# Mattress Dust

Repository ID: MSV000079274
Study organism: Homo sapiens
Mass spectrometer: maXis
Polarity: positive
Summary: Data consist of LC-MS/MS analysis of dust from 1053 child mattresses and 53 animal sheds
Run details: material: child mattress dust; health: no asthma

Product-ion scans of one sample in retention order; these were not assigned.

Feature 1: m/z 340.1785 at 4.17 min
133.0892[58]
145.0149[61]
337.6736[71]
340.1814[100]

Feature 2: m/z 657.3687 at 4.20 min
657.3674[100]

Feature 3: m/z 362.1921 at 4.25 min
199.0960[16]
209.0500[17]
227.0565[29]
245.0713[23]
251.0782[16]
278.1075[18]
301.0926[15]
359.6843[12]
362.1912[100]

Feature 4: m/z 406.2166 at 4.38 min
174.0747[8]
406.2173[100]

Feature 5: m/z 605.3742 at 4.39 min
209.0487[13]
227.0592[46]
228.0643[4]
233.0760[13]
245.0703[64]
246.0717[9]
263.0802[38]
264.0838[8]
265.0784[3]
281.0901[4]
415.1658[100]
416.1675[30]
417.1692[7]
419.1595[5]
433.1798[3]

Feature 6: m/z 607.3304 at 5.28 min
607.2435[6]
607.3294[100]

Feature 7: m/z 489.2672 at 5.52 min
489.2678[100]

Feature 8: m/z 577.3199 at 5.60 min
173.0838[5]
271.0576[8]
577.3209[100]

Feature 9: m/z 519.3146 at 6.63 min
519.3138[100]

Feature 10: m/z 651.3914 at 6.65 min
651.3922[100]

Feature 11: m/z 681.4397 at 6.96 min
679.4590[2]
681.4400[100]

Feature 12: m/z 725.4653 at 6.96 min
437.1931[2]
438.2095[2]
725.4669[100]

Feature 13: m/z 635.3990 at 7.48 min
635.3964[100]

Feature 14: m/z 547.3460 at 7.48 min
547.3441[100]

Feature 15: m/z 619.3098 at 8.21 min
499.3586[8]
617.3630[3]
619.3126[100]

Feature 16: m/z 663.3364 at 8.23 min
133.0842[3]
543.3878[4]
661.4039[3]
663.3378[100]

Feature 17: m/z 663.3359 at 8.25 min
543.3858[3]
544.3918[3]
663.3372[100]

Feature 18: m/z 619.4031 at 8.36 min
617.4153[5]
619.4047[100]

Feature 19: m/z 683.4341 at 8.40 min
683.4324[100]

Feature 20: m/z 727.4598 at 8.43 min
727.4590[100]

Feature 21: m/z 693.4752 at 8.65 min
133.0888[2]
693.4763[100]

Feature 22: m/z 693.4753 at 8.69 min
159.1372[6]
177.1125[6]
184.0748[5]
191.1239[7]
693.4724[100]

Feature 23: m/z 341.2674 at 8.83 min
106.0878[4]
283.2602[10]
341.2665[100]

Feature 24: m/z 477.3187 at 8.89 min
156.0742[4]
474.3486[12]
475.3513[5]
477.3184[100]

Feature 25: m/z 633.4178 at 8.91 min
227.1987[5]
228.2073[3]
633.4176[100]

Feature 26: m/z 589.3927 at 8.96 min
145.1217[4]
589.3919[100]

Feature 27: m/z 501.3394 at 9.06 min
301.1564[3]
319.1287[3]
501.3394[100]

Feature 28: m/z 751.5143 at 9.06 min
133.0873[3]
186.1214[4]
751.5156[100]

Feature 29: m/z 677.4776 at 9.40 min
675.4196[9]
677.4804[100]

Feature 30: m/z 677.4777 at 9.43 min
133.0855[12]
677.4816[100]
